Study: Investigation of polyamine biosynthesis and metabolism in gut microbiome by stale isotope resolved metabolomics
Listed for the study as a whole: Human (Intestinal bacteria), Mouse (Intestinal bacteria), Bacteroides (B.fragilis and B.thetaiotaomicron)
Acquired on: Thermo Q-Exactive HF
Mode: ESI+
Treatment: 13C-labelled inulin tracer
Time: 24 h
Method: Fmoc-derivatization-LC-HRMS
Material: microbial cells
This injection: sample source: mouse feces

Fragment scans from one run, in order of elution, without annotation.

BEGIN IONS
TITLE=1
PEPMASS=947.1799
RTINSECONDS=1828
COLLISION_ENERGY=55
84.541 85
119.906 76
130.619 100
197.081 80
754.223 98
END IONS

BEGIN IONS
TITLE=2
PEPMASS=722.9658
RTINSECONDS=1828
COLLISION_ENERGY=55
68.208 74
72.111 78
75.398 69
85.088 100
86.340 74
134.187 92
380.642 82
509.667 98
END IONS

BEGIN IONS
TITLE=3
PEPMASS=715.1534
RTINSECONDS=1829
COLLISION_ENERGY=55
77.925 88
84.896 85
156.123 85
273.105 82
668.450 100
END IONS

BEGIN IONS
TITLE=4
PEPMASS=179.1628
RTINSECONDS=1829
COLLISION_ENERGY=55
55.542 74
68.145 70
77.946 100
78.967 73
159.626 76
164.171 84
END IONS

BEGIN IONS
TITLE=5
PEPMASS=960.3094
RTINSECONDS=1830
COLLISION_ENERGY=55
87.920 60
304.363 87
382.324 83
383.729 100
END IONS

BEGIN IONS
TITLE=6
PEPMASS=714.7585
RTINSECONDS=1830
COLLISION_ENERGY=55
65.888 100
73.009 89
85.925 85
112.084 83
144.831 88
144.981 78
155.117 82
END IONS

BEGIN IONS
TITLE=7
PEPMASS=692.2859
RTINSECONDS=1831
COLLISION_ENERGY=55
68.955 86
73.883 83
73.961 82
132.004 85
243.982 95
600.416 100
END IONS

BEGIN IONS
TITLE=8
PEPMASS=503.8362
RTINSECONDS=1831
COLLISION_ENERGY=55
79.032 87
99.090 84
107.007 78
112.969 83
168.896 100
344.037 94
END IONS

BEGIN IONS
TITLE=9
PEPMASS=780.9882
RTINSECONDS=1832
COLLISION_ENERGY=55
72.903 74
316.662 86
322.024 100
398.926 77
605.881 84
621.724 91
END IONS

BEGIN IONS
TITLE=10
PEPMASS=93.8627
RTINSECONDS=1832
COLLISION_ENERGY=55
66.129 89
71.058 97
73.333 100
86.327 100
END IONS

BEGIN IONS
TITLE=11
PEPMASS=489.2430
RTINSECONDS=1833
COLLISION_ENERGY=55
91.017 97
114.963 93
188.884 100
279.003 94
END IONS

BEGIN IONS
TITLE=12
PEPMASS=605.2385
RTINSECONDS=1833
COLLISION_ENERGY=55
50.608 69
72.417 81
91.845 94
98.993 100
234.554 92
589.415 100
END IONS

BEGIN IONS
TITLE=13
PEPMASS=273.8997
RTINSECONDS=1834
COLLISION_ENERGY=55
54.018 94
70.766 94
77.189 100
END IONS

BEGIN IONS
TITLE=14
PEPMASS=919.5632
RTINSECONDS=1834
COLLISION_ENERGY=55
66.900 70
115.943 70
296.803 87
373.312 84
649.066 100
654.144 92
660.829 91
727.780 93
END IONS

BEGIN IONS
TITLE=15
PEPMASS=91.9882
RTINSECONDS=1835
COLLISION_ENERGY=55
52.554 84
53.709 88
63.557 86
74.408 100
END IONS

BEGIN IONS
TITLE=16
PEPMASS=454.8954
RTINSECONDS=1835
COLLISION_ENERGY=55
51.815 80
52.268 73
54.102 78
76.852 94
223.216 100
341.816 98
391.689 94
END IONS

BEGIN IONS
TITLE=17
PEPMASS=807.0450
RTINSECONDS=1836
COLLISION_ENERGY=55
65.968 92
239.169 85
242.892 83
254.204 100
348.359 92
493.041 95
498.350 93
END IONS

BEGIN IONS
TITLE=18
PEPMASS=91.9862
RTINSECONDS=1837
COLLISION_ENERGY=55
61.933 100
62.187 95
68.961 91
75.753 95
75.758 86
76.433 93
81.208 89
END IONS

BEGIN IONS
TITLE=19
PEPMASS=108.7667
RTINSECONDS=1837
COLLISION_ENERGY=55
51.503 87
74.409 77
95.496 89
97.630 100
END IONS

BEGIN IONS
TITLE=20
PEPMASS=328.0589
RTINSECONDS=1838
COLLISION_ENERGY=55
61.000 81
61.912 74
88.025 100
92.964 97
111.842 96
113.977 93
232.058 98
END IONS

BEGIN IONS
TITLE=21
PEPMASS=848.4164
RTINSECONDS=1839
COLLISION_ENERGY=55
60.003 66
65.922 60
77.924 60
82.940 68
159.042 75
245.932 100
316.018 72
523.566 82
END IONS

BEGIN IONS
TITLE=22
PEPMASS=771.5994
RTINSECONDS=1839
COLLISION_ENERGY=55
54.977 71
102.124 90
165.137 100
203.181 97
END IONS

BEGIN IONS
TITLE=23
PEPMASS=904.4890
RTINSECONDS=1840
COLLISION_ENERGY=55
136.924 85
287.087 92
585.648 87
585.881 90
803.704 100
END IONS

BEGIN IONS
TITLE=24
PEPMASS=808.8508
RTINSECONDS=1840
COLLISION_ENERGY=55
57.360 56
57.369 76
69.460 70
70.715 76
87.368 78
117.373 74
139.513 90
180.034 77
393.571 74
608.928 100
658.598 82
END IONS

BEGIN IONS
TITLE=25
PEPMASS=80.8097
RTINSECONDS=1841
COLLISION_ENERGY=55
65.006 87
72.840 93
76.198 100
78.580 87
END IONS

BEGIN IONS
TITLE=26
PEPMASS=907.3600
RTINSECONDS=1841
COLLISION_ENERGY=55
80.764 76
128.280 98
137.770 93
168.571 84
239.081 82
862.426 100
END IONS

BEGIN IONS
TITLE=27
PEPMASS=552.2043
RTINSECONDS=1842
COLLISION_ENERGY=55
56.933 98
61.916 86
64.908 84
265.198 96
351.693 100
END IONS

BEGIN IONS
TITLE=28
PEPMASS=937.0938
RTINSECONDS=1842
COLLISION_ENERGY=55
67.094 84
78.052 81
107.877 88
168.830 100
200.822 97
537.993 97
END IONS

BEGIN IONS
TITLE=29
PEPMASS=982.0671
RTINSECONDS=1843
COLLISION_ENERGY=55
160.008 97
163.061 99
166.816 91
180.917 89
191.831 89
212.135 92
218.906 90
297.732 96
345.913 89
369.700 93
426.314 98
471.374 94
573.027 91
583.834 98
713.326 90
797.948 98
950.122 100
977.426 96
END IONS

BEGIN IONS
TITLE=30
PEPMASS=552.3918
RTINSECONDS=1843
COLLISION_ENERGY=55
172.174 94
292.008 85
464.668 100
469.235 88
505.343 81
END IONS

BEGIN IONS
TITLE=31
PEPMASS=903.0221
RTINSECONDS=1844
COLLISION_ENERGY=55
94.041 79
135.923 89
150.111 90
240.951 98
293.974 85
381.228 85
458.481 90
474.526 88
804.412 100
END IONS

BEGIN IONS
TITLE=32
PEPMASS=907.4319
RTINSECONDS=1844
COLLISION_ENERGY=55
70.022 74
91.989 100
262.342 96
439.326 89
END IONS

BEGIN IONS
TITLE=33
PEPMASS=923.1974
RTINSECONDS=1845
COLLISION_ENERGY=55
99.851 62
102.959 72
428.489 71
675.041 90
825.092 100
END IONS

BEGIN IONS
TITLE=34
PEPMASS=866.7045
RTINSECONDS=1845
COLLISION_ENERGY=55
67.640 77
69.014 92
77.145 85
83.953 95
99.428 98
144.696 93
149.717 100
183.140 97
196.390 92
END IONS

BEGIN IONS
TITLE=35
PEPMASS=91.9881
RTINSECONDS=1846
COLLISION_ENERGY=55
60.503 100
END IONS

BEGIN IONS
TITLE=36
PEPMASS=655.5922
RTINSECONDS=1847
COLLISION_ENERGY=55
74.941 81
118.926 95
185.021 94
234.260 92
250.153 82
252.079 98
350.894 100
END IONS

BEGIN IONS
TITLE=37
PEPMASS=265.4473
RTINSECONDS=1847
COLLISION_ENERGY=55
79.114 97
100.975 84
102.888 95
137.007 100
END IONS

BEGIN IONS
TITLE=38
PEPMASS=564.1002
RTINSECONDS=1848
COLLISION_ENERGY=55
211.779 82
229.253 100
360.253 98
409.148 84
END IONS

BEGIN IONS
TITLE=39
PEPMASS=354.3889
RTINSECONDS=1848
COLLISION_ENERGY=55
56.600 61
73.103 77
79.868 69
106.797 79
119.830 90
139.206 82
145.356 83
158.935 100
179.399 86
228.432 93
293.773 81
END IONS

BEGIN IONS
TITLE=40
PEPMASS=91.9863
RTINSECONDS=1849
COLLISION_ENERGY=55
52.961 70
61.030 80
63.050 75
91.986 100
END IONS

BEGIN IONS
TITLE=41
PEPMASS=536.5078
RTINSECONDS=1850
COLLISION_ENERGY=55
62.758 77
65.808 70
140.111 100
242.269 76
246.589 86
357.449 85
END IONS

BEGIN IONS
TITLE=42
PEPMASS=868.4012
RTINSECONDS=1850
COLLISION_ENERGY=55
83.910 68
96.974 79
195.121 70
273.338 74
440.935 100
464.095 77
765.781 78
END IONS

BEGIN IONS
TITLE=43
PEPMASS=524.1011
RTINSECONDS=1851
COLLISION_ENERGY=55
50.340 69
52.174 71
52.501 81
56.179 62
96.697 100
121.858 90
151.051 94
206.658 79
END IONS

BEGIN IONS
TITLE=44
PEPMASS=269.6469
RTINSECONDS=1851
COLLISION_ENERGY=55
75.772 88
179.891 100
187.660 92
END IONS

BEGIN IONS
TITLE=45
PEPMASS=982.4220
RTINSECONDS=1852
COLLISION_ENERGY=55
86.683 82
95.258 80
117.248 82
118.165 85
137.983 86
141.793 74
156.499 86
395.209 100
450.588 81
501.191 98
END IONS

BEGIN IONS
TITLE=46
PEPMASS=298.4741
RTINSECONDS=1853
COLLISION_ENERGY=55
72.924 91
80.888 82
166.083 90
171.906 91
238.226 100
END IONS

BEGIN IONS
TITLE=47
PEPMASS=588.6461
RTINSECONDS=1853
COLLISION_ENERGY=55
59.975 63
146.153 81
171.095 75
206.895 88
555.475 100
END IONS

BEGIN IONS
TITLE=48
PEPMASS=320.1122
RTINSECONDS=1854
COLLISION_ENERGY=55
50.612 78
62.769 81
79.561 89
83.036 100
150.974 94
264.052 92
END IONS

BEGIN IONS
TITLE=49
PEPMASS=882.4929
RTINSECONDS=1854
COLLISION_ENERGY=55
83.023 81
325.113 91
343.423 97
426.788 100
459.266 90
535.686 98
END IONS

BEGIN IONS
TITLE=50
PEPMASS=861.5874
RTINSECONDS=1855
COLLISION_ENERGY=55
62.976 77
74.465 74
76.354 81
95.428 100
148.116 92
186.533 97
191.573 93
END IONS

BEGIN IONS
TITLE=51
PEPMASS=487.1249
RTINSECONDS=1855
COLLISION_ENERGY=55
94.376 97
112.697 90
164.088 90
198.526 90
312.126 100
END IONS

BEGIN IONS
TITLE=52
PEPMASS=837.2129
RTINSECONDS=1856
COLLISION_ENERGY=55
86.041 87
125.116 82
131.839 94
168.096 100
278.959 92
439.502 91
475.800 94
625.898 79
END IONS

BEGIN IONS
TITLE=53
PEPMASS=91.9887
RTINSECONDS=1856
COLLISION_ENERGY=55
53.416 81
58.399 94
66.882 100
END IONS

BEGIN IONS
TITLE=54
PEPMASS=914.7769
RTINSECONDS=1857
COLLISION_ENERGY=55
91.988 77
103.075 69
105.013 68
360.432 87
406.748 80
479.246 83
563.310 79
564.529 77
622.327 100
802.532 93
812.351 92
910.931 95
END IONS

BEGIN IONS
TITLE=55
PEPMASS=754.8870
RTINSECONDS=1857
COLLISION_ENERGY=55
64.956 92
211.160 94
222.268 92
398.838 100
END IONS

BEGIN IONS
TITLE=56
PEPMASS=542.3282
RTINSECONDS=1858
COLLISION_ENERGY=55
56.279 65
57.379 67
69.868 79
73.425 89
106.435 91
121.588 81
158.113 79
168.964 100
377.949 94
END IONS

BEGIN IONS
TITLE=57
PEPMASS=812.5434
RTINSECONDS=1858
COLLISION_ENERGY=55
85.960 76
196.815 95
382.466 91
387.266 92
404.897 100
669.606 100
707.759 90
END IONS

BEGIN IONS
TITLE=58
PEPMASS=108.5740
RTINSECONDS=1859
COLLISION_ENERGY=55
53.103 77
75.969 85
92.458 100
104.081 95
106.476 84
END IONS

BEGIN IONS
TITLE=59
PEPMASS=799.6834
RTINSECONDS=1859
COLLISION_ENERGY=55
77.040 97
102.884 83
128.164 87
257.223 100
268.799 95
303.821 98
314.701 97
588.147 100
601.502 86
END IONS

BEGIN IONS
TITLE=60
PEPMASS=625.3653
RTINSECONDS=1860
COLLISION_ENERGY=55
65.012 69
93.023 81
112.889 80
129.999 71
197.169 100
460.994 87
END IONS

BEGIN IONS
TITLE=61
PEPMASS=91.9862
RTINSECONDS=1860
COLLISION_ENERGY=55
51.284 96
87.312 90
87.950 100
END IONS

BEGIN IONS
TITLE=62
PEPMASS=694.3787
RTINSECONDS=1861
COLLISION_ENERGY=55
54.483 81
56.398 72
118.520 96
132.335 93
166.394 85
166.989 84
240.430 84
305.483 97
332.486 100
352.584 93
377.553 99
393.309 99
END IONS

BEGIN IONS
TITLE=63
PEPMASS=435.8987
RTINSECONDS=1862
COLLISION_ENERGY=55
60.721 76
219.087 95
219.571 100
312.096 91
417.106 90
END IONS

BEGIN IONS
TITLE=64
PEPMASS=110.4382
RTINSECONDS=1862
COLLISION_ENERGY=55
55.201 94
65.951 92
66.671 89
69.350 100
70.146 96
73.353 96
END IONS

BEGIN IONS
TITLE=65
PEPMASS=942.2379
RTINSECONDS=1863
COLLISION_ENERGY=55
242.824 80
288.240 85
420.399 95
654.285 91
717.719 88
793.040 100
END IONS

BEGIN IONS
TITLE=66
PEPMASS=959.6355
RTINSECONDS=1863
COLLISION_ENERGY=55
74.046 71
191.191 92
357.731 89
605.481 89
810.089 94
876.132 100
887.512 94
END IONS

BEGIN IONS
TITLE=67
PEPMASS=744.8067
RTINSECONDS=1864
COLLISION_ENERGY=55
52.783 76
56.367 82
65.538 69
80.669 82
84.888 82
94.263 86
99.439 77
101.834 83
206.301 81
211.694 81
214.429 100
595.905 97
END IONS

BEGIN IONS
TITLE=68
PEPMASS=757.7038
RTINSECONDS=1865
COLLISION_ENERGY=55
53.168 92
53.346 95
63.156 77
65.333 91
65.506 86
66.378 85
67.248 90
196.980 100
END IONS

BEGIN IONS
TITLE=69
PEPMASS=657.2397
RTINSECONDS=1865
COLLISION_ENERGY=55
51.234 61
63.806 58
66.462 65
122.912 84
331.368 100
END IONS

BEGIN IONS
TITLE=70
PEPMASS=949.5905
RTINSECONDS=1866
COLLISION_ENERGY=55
325.260 100
470.385 83
470.456 96
904.292 83
END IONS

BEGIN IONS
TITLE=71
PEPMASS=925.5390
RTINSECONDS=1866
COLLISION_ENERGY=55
156.860 98
200.803 86
362.099 100
464.996 98
734.459 95
END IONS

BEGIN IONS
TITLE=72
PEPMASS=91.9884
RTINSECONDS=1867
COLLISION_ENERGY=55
57.663 98
58.585 87
61.657 91
62.491 100
72.399 96
END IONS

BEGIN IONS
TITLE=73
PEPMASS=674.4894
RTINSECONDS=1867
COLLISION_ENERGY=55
54.057 63
121.838 68
166.886 75
186.987 100
END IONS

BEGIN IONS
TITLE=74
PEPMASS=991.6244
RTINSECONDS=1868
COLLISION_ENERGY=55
395.346 80
537.096 91
538.042 81
621.481 86
634.629 80
752.807 100
END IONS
